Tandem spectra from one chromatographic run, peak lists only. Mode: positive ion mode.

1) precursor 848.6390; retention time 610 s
|Mass|INTENSITY [%]|
|:---|:---|
|339.2888|6.25|
|340.2918|7.20|
|522.4590|6.41|
|523.4611|5.72|
|547.4703|38.38|
|548.4728|80.03|
|549.4766|81.05|
|550.4880|51.76|
|551.4916|50.00|
|573.4847|6.84|
|574.4897|23.17|
|575.4980|61.33|
|576.5034|100.00|
|577.5064|96.09|
|578.5204|7.95|
|579.5223|8.54|
|602.5200|18.86|
|603.5254|31.74|
|604.5363|30.52|
|605.5389|38.43|
|831.7312|28.42|
|846.0477|5.44|

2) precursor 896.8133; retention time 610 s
|Mass|INTENSITY [%]|
|:---|:---|
|271.2419|7.00|
|287.2364|11.19|
|289.2525|8.30|
|311.2581|14.46|
|337.2728|8.83|
|339.2885|17.39|
|547.4693|10.11|
|549.4857|31.05|
|571.4686|8.50|
|573.4846|100.00|
|575.5001|98.60|
|577.5164|18.99|
|597.4847|54.53|
|599.4999|58.40|
|601.5153|32.59|
|623.5010|16.19|
|625.5158|62.89|
|627.5314|53.27|
|629.5467|10.49|
|651.5305|6.75|
|861.7258|12.08|
|879.7398|70.68|

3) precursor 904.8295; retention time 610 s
|Mass|INTENSITY [%]|
|:---|:---|
|74.0997|0.70|
|88.1135|12.31|
|102.1286|11.43|
|575.5010|0.91|
|577.5164|1.92|
|589.5392|0.52|
|591.5338|2.38|
|603.5357|5.52|
|604.5344|0.87|
|605.5338|2.54|
|617.5620|0.56|
|622.4811|0.74|
|886.8514|0.51|
|901.7173|0.89|
|901.7852|0.66|
|904.8209|100.00|

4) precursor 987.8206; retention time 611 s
|Mass|INTENSITY [%]|
|:---|:---|
|59.0626|3.20|
|102.1292|1.48|
|575.5057|1.19|
|591.5318|1.30|
|614.5231|1.48|
|688.5712|1.25|
|688.6175|2.19|
|867.6785|1.93|
|902.7217|3.58|
|927.6910|58.30|
|928.6862|5.35|
|928.7205|4.14|
|929.7327|1.63|
|969.8727|1.30|
|987.8176|100.00|

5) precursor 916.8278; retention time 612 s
|Mass|INTENSITY [%]|
|:---|:---|
|88.1131|25.20|
|339.2906|0.56|
|341.3061|0.54|
|577.5160|2.33|
|603.5325|17.19|
|604.5382|1.54|
|605.5470|7.97|
|615.4954|1.14|
|616.5000|2.43|
|617.5024|7.76|
|757.6484|0.53|
|771.6573|0.71|
|881.7520|2.65|
|899.7596|10.62|
|913.8715|0.70|
|916.8204|100.00|

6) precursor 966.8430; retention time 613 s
|Mass|INTENSITY [%]|
|:---|:---|
|88.1132|11.69|
|573.4859|1.09|
|575.4993|0.78|
|577.5112|1.86|
|601.5259|0.67|
|631.5655|0.58|
|649.5929|0.75|
|906.7608|0.61|
|931.8185|0.82|
|949.7533|1.07|
|949.7914|0.65|
|966.8362|100.00|

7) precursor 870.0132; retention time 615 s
|Mass|INTENSITY [%]|
|:---|:---|
|107.0478|5.71|
|233.1889|30.44|
|271.2475|7.29|
|313.2724|11.13|
|339.3082|5.44|
|547.4711|78.85|
|549.4839|14.83|
|549.5034|11.12|
|571.4659|52.94|
|573.4833|39.89|
|575.4753|4.72|
|575.4975|4.72|
|575.5353|7.08|
|577.5009|4.73|
|597.5020|17.44|
|599.4973|22.12|
|599.5236|4.73|
|601.5189|100.00|
|603.5312|52.33|
|627.5342|4.93|
|839.7281|12.83|
|853.7189|38.40|

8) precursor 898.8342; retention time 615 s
|Mass|INTENSITY [%]|
|:---|:---|
|245.2266|5.12|
|261.2218|8.07|
|263.2371|8.84|
|265.2525|5.18|
|271.2423|6.12|
|289.2526|10.48|
|311.2582|8.33|
|337.2730|7.27|
|339.2886|22.10|
|547.4702|16.18|
|549.4854|8.42|
|573.4858|30.65|
|575.4995|77.00|
|599.4998|87.94|
|601.5144|100.00|
|603.5303|60.53|
|625.5167|8.45|
|627.5312|62.06|
|629.5464|13.96|
|863.7454|20.29|
|881.7545|86.71|
|895.9127|7.07|

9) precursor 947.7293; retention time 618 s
|Mass|INTENSITY [%]|
|:---|:---|
|116.1444|14.78|
|311.2420|12.41|
|313.2697|6.56|
|339.2889|10.91|
|577.5144|15.20|
|599.5019|6.13|
|601.5123|21.29|
|602.5167|29.81|
|603.5300|100.00|
|604.5359|8.30|
|623.5089|8.36|
|624.5068|17.15|
|647.5444|8.15|
|648.5067|7.14|
|649.5154|60.80|
|650.5267|11.67|
|865.7247|16.37|
|930.7489|7.33|
|930.7875|5.67|
|930.8131|5.50|
|931.7761|23.40|
|931.8164|5.50|

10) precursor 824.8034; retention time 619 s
|Mass|INTENSITY [%]|
|:---|:---|
|522.4578|3.67|
|523.4702|20.02|
|524.4748|52.02|
|525.4777|48.93|
|549.4868|26.46|
|550.4906|84.30|
|551.4939|100.00|
|552.5060|37.89|
|553.5088|41.42|
|577.5176|11.61|
|578.5217|43.87|
|579.5253|58.15|
|807.7300|4.87|
|822.1310|2.53|

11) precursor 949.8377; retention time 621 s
|Mass|INTENSITY [%]|
|:---|:---|
|265.2506|2.65|
|293.2284|3.25|
|311.2357|6.36|
|312.2391|3.61|
|339.2913|7.28|
|340.2937|3.25|
|601.5149|3.40|
|602.5232|5.05|
|603.5337|62.09|
|604.5372|100.00|
|624.5066|3.45|
|625.5130|6.45|
|626.5207|16.20|
|627.5319|4.46|
|628.5387|8.87|
|649.5195|23.61|
|650.5196|52.09|
|652.5396|4.07|
|676.5333|3.70|
|914.7708|3.10|
|932.7769|35.94|
|946.7737|3.50|

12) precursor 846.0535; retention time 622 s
|Mass|INTENSITY [%]|
|:---|:---|
|265.2462|3.39|
|339.2756|3.41|
|339.3094|3.41|
|523.4517|3.17|
|523.4737|12.16|
|547.4744|52.29|
|549.4744|32.28|
|549.5041|5.26|
|551.4918|3.26|
|563.4878|7.68|
|573.4830|31.96|
|573.5121|13.28|
|574.4969|8.87|
|575.4755|6.49|
|575.5037|32.50|
|575.5253|15.53|
|576.4886|7.77|
|577.5167|100.00|
|577.5547|6.51|
|603.5268|11.19|
|603.5612|3.41|
|829.7407|10.66|

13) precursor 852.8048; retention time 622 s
|Mass|INTENSITY [%]|
|:---|:---|
|549.4820|7.74|
|550.4911|36.35|
|551.4927|86.40|
|552.4954|100.00|
|553.4993|61.68|
|554.5131|9.65|
|555.5126|5.79|
|576.5064|17.80|
|577.5091|48.56|
|578.5124|85.88|
|579.5200|99.04|
|580.5253|86.03|
|581.5306|49.78|
|604.5405|5.06|
|605.5394|12.90|
|606.5383|21.91|
|607.5468|17.05|
|835.7529|11.14|

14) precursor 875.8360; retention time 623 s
|Mass|INTENSITY [%]|
|:---|:---|
|237.2208|5.02|
|263.2368|2.04|
|265.2519|6.68|
|266.2555|3.81|
|339.2888|12.38|
|340.2932|10.85|
|549.4865|8.70|
|550.4899|58.50|
|574.6690|2.08|
|575.4992|78.76|
|576.5034|100.00|
|577.5146|32.62|
|578.5170|40.84|
|601.5167|23.18|
|602.5199|35.69|
|603.5303|62.50|
|604.5338|86.47|
|629.5482|3.09|
|630.5523|9.43|
|840.7513|5.07|
|858.7598|40.80|
|872.9908|6.97|

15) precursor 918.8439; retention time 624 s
|Mass|INTENSITY [%]|
|:---|:---|
|88.1136|20.92|
|576.5041|1.50|
|603.5281|1.38|
|605.5472|2.15|
|612.8839|5.55|
|613.8910|66.94|
|614.8945|26.25|
|615.8982|1.35|
|918.8401|100.00|

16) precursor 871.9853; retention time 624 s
|Mass|INTENSITY [%]|
|:---|:---|
|289.2483|3.34|
|339.2876|3.70|
|547.4637|4.60|
|548.4933|9.71|
|549.4879|45.68|
|572.4753|6.01|
|573.4871|64.19|
|573.5253|6.42|
|574.4905|4.97|
|575.5059|22.96|
|576.5159|3.14|
|577.5280|4.42|
|599.5148|7.63|
|601.5229|21.22|
|602.5098|5.89|
|603.5352|100.00|
|617.5301|4.88|
|627.5229|4.37|
|629.5482|3.83|
|784.5900|6.11|
|854.7256|4.47|
|855.7458|17.24|

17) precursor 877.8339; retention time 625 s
|Mass|INTENSITY [%]|
|:---|:---|
|339.2882|3.42|
|340.2917|5.05|
|341.2949|3.25|
|550.4904|4.81|
|551.4935|6.91|
|552.4971|5.42|
|575.5003|14.97|
|576.5066|61.77|
|577.5094|100.00|
|578.5132|92.10|
|579.5239|39.56|
|580.5266|28.26|
|602.5219|11.13|
|603.5262|29.40|
|604.5349|50.81|
|605.5409|63.68|
|606.5439|56.64|
|631.5557|2.82|
|632.5622|2.79|
|842.7582|2.88|
|860.7657|19.69|
|874.9899|3.72|

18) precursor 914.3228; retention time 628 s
|Mass|INTENSITY [%]|
|:---|:---|
|578.5197|13.14|
|589.5154|31.85|
|590.5207|44.57|
|591.5211|21.23|
|603.5328|41.22|
|604.5367|47.82|
|605.5356|13.62|
|609.8635|21.36|
|610.8730|27.07|
|611.8796|20.02|
|612.8822|13.56|
|613.5157|15.94|
|614.5175|33.47|
|615.5294|64.35|
|628.5368|12.93|
|629.5472|13.70|
|632.6271|41.72|
|650.6384|13.15|
|896.7726|14.74|
|896.8774|19.11|
|897.7750|19.31|
|914.3153|100.00|

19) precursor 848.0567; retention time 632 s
|Mass|INTENSITY [%]|
|:---|:---|
|339.2965|7.40|
|524.4663|5.52|
|547.4637|18.81|
|547.5083|5.64|
|548.4661|20.70|
|549.4836|100.00|
|549.5123|15.75|
|551.5068|7.28|
|552.5135|7.28|
|573.4733|5.77|
|574.4844|5.78|
|575.4875|51.93|
|575.5211|16.39|
|576.4983|10.61|
|576.5146|6.75|
|577.5031|40.15|
|577.5276|22.77|
|578.5247|18.37|
|603.5406|23.27|
|603.5733|9.88|
|604.5342|19.05|
|831.7338|5.79|

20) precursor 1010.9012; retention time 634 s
|Mass|INTENSITY [%]|
|:---|:---|
|88.1103|2.11|
|88.1201|0.51|
|102.1282|15.76|
|577.4994|1.09|
|603.5308|4.92|
|603.5750|0.67|
|604.5350|4.18|
|604.5706|0.67|
|876.7931|4.28|
|876.8373|1.07|
|909.7697|4.45|
|909.8068|0.55|
|1010.9014|100.00|

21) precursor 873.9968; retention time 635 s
|Mass|INTENSITY [%]|
|:---|:---|
|339.2865|14.12|
|549.4755|41.62|
|551.4783|7.72|
|551.5002|27.92|
|573.4824|15.74|
|573.5015|7.87|
|574.4742|26.25|
|575.5027|100.00|
|576.4725|15.77|
|577.4988|46.64|
|577.5223|75.59|
|577.5641|7.90|
|578.5306|10.54|
|591.5431|10.66|
|601.5034|12.09|
|601.5142|13.43|
|602.5214|32.27|
|603.5004|21.13|
|603.5418|66.28|
|604.5239|9.42|
|604.5471|25.39|
|856.7595|16.03|

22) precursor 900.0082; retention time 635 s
|Mass|INTENSITY [%]|
|:---|:---|
|265.2516|12.02|
|289.2533|8.91|
|313.2635|9.46|
|339.2910|12.39|
|575.5033|25.82|
|576.4987|16.86|
|577.5146|93.72|
|579.5281|12.08|
|599.5071|8.73|
|600.4903|11.23|
|601.5115|100.00|
|602.5385|11.25|
|603.5342|72.28|
|627.5157|25.95|
|627.5502|10.84|
|628.5393|16.60|
|629.5554|9.58|
|631.5723|10.23|
|881.7421|20.94|
|881.7883|14.80|
|882.7565|14.37|
|883.7842|10.49|

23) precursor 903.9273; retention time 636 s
|Mass|INTENSITY [%]|
|:---|:---|
|247.2428|2.02|
|265.2526|7.33|
|266.2564|3.84|
|339.2897|6.27|
|340.2930|3.82|
|576.5073|3.19|
|577.5181|5.45|
|578.5219|10.12|
|602.6101|3.48|
|603.5314|95.75|
|604.5352|100.00|
|605.5549|8.12|
|605.9512|6.70|
|606.1515|7.51|
|606.3401|4.57|
|606.5236|7.84|
|629.5496|3.29|
|630.5535|8.64|
|632.5685|4.15|
|868.7814|3.31|
|886.7907|36.67|
|900.9322|6.18|

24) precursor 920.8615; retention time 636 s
|Mass|INTENSITY [%]|
|:---|:---|
|59.0628|0.54|
|88.1131|10.39|
|577.5179|2.42|
|578.5046|0.53|
|578.5247|2.58|
|601.6081|0.53|
|602.6052|0.67|
|603.5323|4.44|
|604.5360|4.47|
|605.5532|1.20|
|606.1539|0.82|
|606.5257|1.21|
|629.5477|0.59|
|860.7661|1.37|
|886.8017|1.02|
|903.8219|1.19|
|903.8500|1.27|
|903.8932|1.24|
|920.8542|100.00|

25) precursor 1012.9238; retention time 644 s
|Mass|INTENSITY [%]|
|:---|:---|
|88.1139|4.14|
|102.1288|14.87|
|603.5338|0.84|
|629.5475|0.71|
|1012.9167|100.00|

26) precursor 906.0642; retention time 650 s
|Mass|INTENSITY [%]|
|:---|:---|
|265.2527|4.27|
|266.2563|2.16|
|339.2894|2.17|
|576.5052|3.27|
|577.5173|17.66|
|578.5204|29.15|
|579.5327|5.54|
|580.5361|9.73|
|603.5311|51.81|
|604.5350|78.32|
|605.5460|71.78|
|606.5496|100.00|
|607.5632|3.49|
|608.5629|2.26|
|631.5637|14.33|
|632.5669|29.83|
|633.5801|3.05|
|634.5832|6.87|
|888.8073|13.66|
|902.9418|3.38|

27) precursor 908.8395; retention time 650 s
|Mass|INTENSITY [%]|
|:---|:---|
|578.5222|0.90|
|579.5262|2.29|
|580.5304|2.63|
|581.5316|1.84|
|582.5417|1.13|
|603.5345|1.02|
|604.5354|3.92|
|605.5397|10.40|
|606.5452|17.50|
|607.5512|21.20|
|608.5588|20.03|
|609.5623|12.01|
|625.5278|0.53|
|632.5612|0.98|
|633.5682|1.49|
|634.5725|2.49|
|635.5728|1.65|
|891.8193|1.23|
|908.8365|100.00|

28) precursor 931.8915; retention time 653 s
|Mass|INTENSITY [%]|
|:---|:---|
|576.5035|4.77|
|577.5151|4.45|
|578.5198|7.10|
|579.5312|6.91|
|580.5356|10.59|
|603.5317|42.34|
|604.5350|66.12|
|605.5474|27.34|
|606.5500|46.14|
|629.5474|23.78|
|630.5508|45.39|
|631.5626|66.63|
|632.5651|100.00|
|633.5794|5.04|
|634.5832|10.03|
|657.5790|7.91|
|658.5822|18.36|
|659.5942|3.77|
|660.5974|9.19|
|896.8136|4.96|
|914.8223|27.02|
|928.8694|4.21|

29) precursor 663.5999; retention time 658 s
|Mass|INTENSITY [%]|
|:---|:---|
|121.1058|1.78|
|173.1304|1.60|
|265.2552|3.28|
|327.0765|5.99|
|340.2877|2.20|
|381.3481|6.76|
|383.1365|2.73|
|383.1462|3.36|
|399.3615|8.41|
|439.1998|17.47|
|495.2607|54.58|
|521.5113|1.59|
|551.3246|54.47|
|607.3898|67.49|
|663.6094|100.00|

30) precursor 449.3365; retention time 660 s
|Mass|INTENSITY [%]|
|:---|:---|
|59.0627|32.79|
|59.0686|6.64|
|59.0725|4.84|
|449.3425|100.00|

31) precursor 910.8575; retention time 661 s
|Mass|INTENSITY [%]|
|:---|:---|
|553.4990|0.55|
|578.5226|0.72|
|579.5259|2.11|
|580.5294|3.06|
|581.5323|2.17|
|582.5451|1.06|
|583.5456|0.57|
|605.5465|0.67|
|606.5491|3.85|
|607.5561|9.06|
|608.5588|14.65|
|609.5648|12.89|
|610.5742|6.85|
|611.5752|3.68|
|634.5781|0.76|
|635.5864|2.16|
|636.5941|3.87|
|637.5923|2.74|
|910.8466|100.00|

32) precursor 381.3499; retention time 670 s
|Mass|INTENSITY [%]|
|:---|:---|
|60.0829|3.02|
|102.1284|100.00|
|103.1316|41.46|
|161.1345|2.08|
|299.2715|6.15|
|311.2753|2.64|
|381.3515|32.98|

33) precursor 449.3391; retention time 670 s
|Mass|INTENSITY [%]|
|:---|:---|
|59.0627|50.98|
|102.1267|1.21|
|368.3552|2.29|
|449.3372|100.00|

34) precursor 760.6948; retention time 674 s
|Mass|INTENSITY [%]|
|:---|:---|
|124.9980|3.07|
|184.0722|100.00|
|301.2856|4.57|
|369.3487|68.88|
|381.3579|3.40|
|383.3690|22.08|
|743.6683|8.87|
|758.1416|4.27|
|760.6934|30.94|

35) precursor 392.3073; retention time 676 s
|Mass|INTENSITY [%]|
|:---|:---|
|57.0728|2.41|
|71.0876|3.59|
|113.1330|2.60|
|149.0233|100.00|
|150.0265|51.42|
|167.0339|12.76|
|168.0375|7.06|
|262.1515|2.79|
|279.1573|4.58|
|280.1610|7.86|

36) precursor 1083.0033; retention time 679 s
|Mass|INTENSITY [%]|
|:---|:---|
|88.1142|5.96|
|687.6261|0.94|
|1000.7943|0.85|
|1000.8360|1.33|
|1082.9904|100.00|

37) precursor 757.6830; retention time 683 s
|Mass|INTENSITY [%]|
|:---|:---|
|135.1196|0.73|
|184.0741|0.73|
|189.1652|0.97|
|257.2341|1.07|
|277.2219|0.74|
|287.2710|1.19|
|301.2912|1.13|
|313.2904|0.79|
|365.3132|1.28|
|367.3374|1.28|
|369.3513|10.53|
|375.3227|0.86|
|389.3374|3.45|
|389.3565|1.08|
|455.3816|0.79|
|495.4223|1.16|
|533.4957|0.69|
|551.4785|2.09|
|574.4916|1.07|
|616.5427|0.74|
|698.4626|1.57|
|757.6768|100.00|

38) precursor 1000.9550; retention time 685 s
|Mass|INTENSITY [%]|
|:---|:---|
|575.5007|7.72|
|589.5197|23.65|
|603.5336|49.97|
|617.5483|7.37|
|673.6141|2.94|
|675.6255|6.90|
|687.6241|8.32|
|689.6437|3.23|
|701.6420|100.00|
|703.6532|6.11|
|713.6401|2.66|
|715.6582|24.31|
|727.6505|4.91|
|729.6749|10.52|
|983.9001|11.68|

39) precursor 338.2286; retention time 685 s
|Mass|INTENSITY [%]|
|:---|:---|
|59.0634|98.86|
|60.0659|40.35|
|60.0837|32.82|
|60.0881|17.31|
|84.0837|5.21|
|85.0878|6.99|
|88.1146|12.44|
|149.0231|24.77|
|205.0886|8.14|
|255.1298|4.54|
|279.1561|12.66|
|279.1719|3.17|
|296.1788|13.04|
|303.2944|6.60|
|321.2403|13.58|
|321.3106|10.18|
|338.2271|100.00|

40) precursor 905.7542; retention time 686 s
|Mass|INTENSITY [%]|
|:---|:---|
|577.5206|6.81|
|578.5217|13.37|
|603.5300|21.78|
|604.5356|53.61|
|605.5441|62.85|
|606.5477|100.00|
|631.5584|5.05|
|632.5657|8.49|
|888.7989|4.34|

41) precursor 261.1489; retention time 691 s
|Mass|INTENSITY [%]|
|:---|:---|
|98.9744|55.29|
|98.9839|30.06|
|99.9816|22.65|
|113.0611|24.09|
|140.9989|26.90|
|142.0289|45.01|
|159.0315|100.00|
|159.0948|47.65|
|160.0002|57.34|
|201.0341|64.28|
|219.9704|44.81|
|244.1253|35.39|
|245.0999|47.29|

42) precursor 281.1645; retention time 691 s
|Mass|INTENSITY [%]|
|:---|:---|
|121.0280|3.16|
|122.0323|3.39|
|123.0299|3.32|
|149.0236|45.75|
|150.0266|79.49|
|151.0289|100.00|
|205.0857|3.31|
|206.0890|8.26|
|207.0911|15.05|
|281.1651|23.57|

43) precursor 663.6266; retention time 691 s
|Mass|INTENSITY [%]|
|:---|:---|
|327.0891|0.52|
|383.1424|2.07|
|439.1886|1.04|
|439.2101|2.00|
|495.2648|12.62|
|551.3297|10.91|
|607.3887|14.40|
|663.6204|100.00|

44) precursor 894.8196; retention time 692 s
|Mass|INTENSITY [%]|
|:---|:---|
|201.1643|1.14|
|203.1798|1.02|
|243.2143|1.13|
|367.3394|3.58|
|369.3509|6.20|
|579.5200|1.17|
|593.5359|2.77|
|595.5475|32.03|
|607.5498|1.42|
|619.5964|1.36|
|620.5952|1.59|
|621.5563|50.20|
|621.6190|2.11|
|623.5725|31.54|
|649.5876|18.66|
|859.7054|3.69|
|877.8511|1.26|
|894.8165|100.00|

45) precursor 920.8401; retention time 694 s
|Mass|INTENSITY [%]|
|:---|:---|
|201.1635|1.25|
|367.3301|1.73|
|369.3504|6.88|
|535.4542|1.16|
|575.5033|1.67|
|577.5321|1.29|
|578.5228|1.31|
|579.5173|1.50|
|595.5629|1.20|
|606.5519|1.58|
|607.5558|1.58|
|621.5579|57.32|
|623.5726|15.77|
|633.6013|2.16|
|647.5750|14.79|
|649.5847|15.71|
|649.6208|1.39|
|903.8102|1.44|
|920.8357|100.00|

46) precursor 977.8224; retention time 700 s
|Mass|INTENSITY [%]|
|:---|:---|
|563.5007|18.36|
|564.5042|25.00|
|577.5172|40.63|
|578.5191|58.91|
|591.5329|14.52|
|592.5331|24.10|
|664.6282|4.42|
|675.6234|5.25|
|676.6301|12.57|
|677.6426|44.46|
|678.6453|100.00|
|689.6439|10.60|
|690.6442|28.05|
|691.6569|5.87|
|692.6629|13.79|
|703.6555|28.97|
|704.6614|76.58|
|705.6732|4.91|
|706.6755|12.32|
|717.6706|5.12|
|718.6774|15.54|
|977.8134|8.16|

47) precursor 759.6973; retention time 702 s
|Mass|INTENSITY [%]|
|:---|:---|
|124.9991|1.25|
|149.1301|1.59|
|159.1180|0.94|
|161.1392|1.06|
|184.0720|18.25|
|185.0794|3.67|
|203.1732|0.80|
|215.1780|1.09|
|287.2719|2.21|
|367.3365|9.34|
|369.3447|4.70|
|369.3600|3.83|
|391.3539|4.41|
|457.3981|1.59|
|457.4291|1.59|
|471.4276|1.82|
|551.4822|1.31|
|593.5219|1.81|
|607.5471|0.92|
|633.5497|0.94|
|647.5884|1.89|
|759.6987|100.00|

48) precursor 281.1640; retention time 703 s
|Mass|INTENSITY [%]|
|:---|:---|
|121.0295|3.64|
|122.0316|3.48|
|123.0335|2.35|
|149.0238|54.05|
|150.0273|82.52|
|151.0287|100.00|
|205.0853|3.56|
|206.0900|7.65|
|207.0917|18.46|
|281.1650|24.32|

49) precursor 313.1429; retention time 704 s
|Mass|INTENSITY [%]|
|:---|:---|
|91.0558|68.12|
|105.0310|4.57|
|121.0326|2.55|
|149.0237|100.00|
|205.0882|27.42|
|222.1247|3.07|
|269.0364|6.48|
|295.1917|3.98|
|296.1758|3.55|
|296.2235|8.72|
|313.1433|41.48|

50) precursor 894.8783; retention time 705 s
|Mass|INTENSITY [%]|
|:---|:---|
|551.5020|10.98|
|593.5618|3.98|
|594.5342|2.04|
|595.5338|3.19|
|605.5423|2.31|
|621.6156|100.00|
|623.5751|2.09|
|649.5862|3.36|
|649.6440|4.06|
|709.6290|2.92|
|829.6430|2.11|
|859.7207|4.67|
|877.7142|2.79|
|877.8304|3.48|
|877.8685|7.32|
|894.8769|34.34|

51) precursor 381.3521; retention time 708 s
|Mass|INTENSITY [%]|
|:---|:---|
|60.0829|3.38|
|102.1285|100.00|
|103.1317|42.85|
|109.1035|3.04|
|147.1138|2.27|
|177.1610|3.13|
|189.1642|2.77|
|191.1808|2.69|
|203.1803|2.34|
|217.1949|2.71|
|241.1842|2.04|
|271.2447|2.27|
|299.2736|5.20|
|311.2772|4.79|
|381.3512|49.68|

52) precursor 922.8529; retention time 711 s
|Mass|INTENSITY [%]|
|:---|:---|
|367.3351|3.98|
|369.3508|2.55|
|621.5612|10.39|
|623.5740|100.00|
|649.5893|51.51|
|651.6062|3.12|
|922.8545|83.50|

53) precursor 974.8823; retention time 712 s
|Mass|INTENSITY [%]|
|:---|:---|
|367.3354|1.28|
|621.5579|2.04|
|623.5743|5.38|
|647.5742|3.90|
|649.5884|46.56|
|675.6049|60.64|
|677.6263|1.53|
|701.6674|1.38|
|974.8871|100.00|

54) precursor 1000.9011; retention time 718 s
|Mass|INTENSITY [%]|
|:---|:---|
|257.2251|0.93|
|367.3309|0.63|
|369.3513|1.48|
|541.4949|0.60|
|603.5167|0.90|
|619.5477|0.70|
|621.5632|2.86|
|623.5701|11.90|
|631.5536|0.80|
|647.5587|0.67|
|647.5842|1.13|
|649.5927|7.05|
|651.6055|2.59|
|673.5930|8.15|
|675.6073|1.75|
|677.6144|2.12|
|677.6459|1.03|
|701.6224|28.61|
|983.8772|0.96|
|983.9103|0.70|
|997.6668|0.67|
|1000.8988|100.00|

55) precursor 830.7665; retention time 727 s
|Mass|INTENSITY [%]|
|:---|:---|
|189.1622|2.13|
|243.2092|2.90|
|369.3517|100.00|
|573.4832|2.23|
|771.4897|2.15|
|813.7341|2.21|

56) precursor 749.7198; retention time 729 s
|Mass|INTENSITY [%]|
|:---|:---|
|147.1180|1.36|
|149.1359|1.47|
|184.0700|1.40|
|219.2077|0.99|
|259.2375|1.51|
|287.2696|5.23|
|301.2885|5.36|
|313.2879|2.69|
|369.3503|16.50|
|370.3573|2.50|
|370.3786|0.77|
|381.3801|0.96|
|383.3691|14.10|
|447.4228|1.89|
|461.4434|2.59|
|473.4280|0.88|
|527.4816|1.23|
|541.5043|1.87|
|583.5449|1.30|
|623.5760|1.01|
|630.5617|1.35|
|749.7143|100.00|

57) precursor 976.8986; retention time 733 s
|Mass|INTENSITY [%]|
|:---|:---|
|621.5563|10.99|
|623.5740|7.23|
|649.5872|63.77|
|651.6058|7.60|
|675.6041|3.35|
|677.6223|24.10|
|703.6302|2.10|
|976.8981|100.00|

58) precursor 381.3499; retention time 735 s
|Mass|INTENSITY [%]|
|:---|:---|
|60.0837|3.64|
|102.1285|100.00|
|103.1317|40.84|
|299.2721|5.42|
|311.2755|2.99|
|381.3524|30.37|

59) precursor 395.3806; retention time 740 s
|Mass|INTENSITY [%]|
|:---|:---|
|116.1434|100.00|
|117.0985|6.59|
|117.1474|48.15|
|149.0236|5.21|
|150.0271|5.04|
|151.0293|9.55|
|152.0334|9.95|
|153.0317|4.90|
|232.9814|5.58|
|261.0466|6.40|
|269.0360|13.49|
|285.2577|6.18|
|290.9479|6.24|
|312.2122|5.38|
|313.0298|9.43|
|334.9174|7.25|
|337.1905|5.59|
|337.2047|7.28|
|377.1280|8.87|
|377.3803|23.08|
|378.2010|5.92|
|395.3747|72.69|

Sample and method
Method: positive mode QTOF
Run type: pooled QC
Dataset: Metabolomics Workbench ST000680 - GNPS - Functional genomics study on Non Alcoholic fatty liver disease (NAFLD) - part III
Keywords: Metabolomics Workbench, ST000680, MS analysis
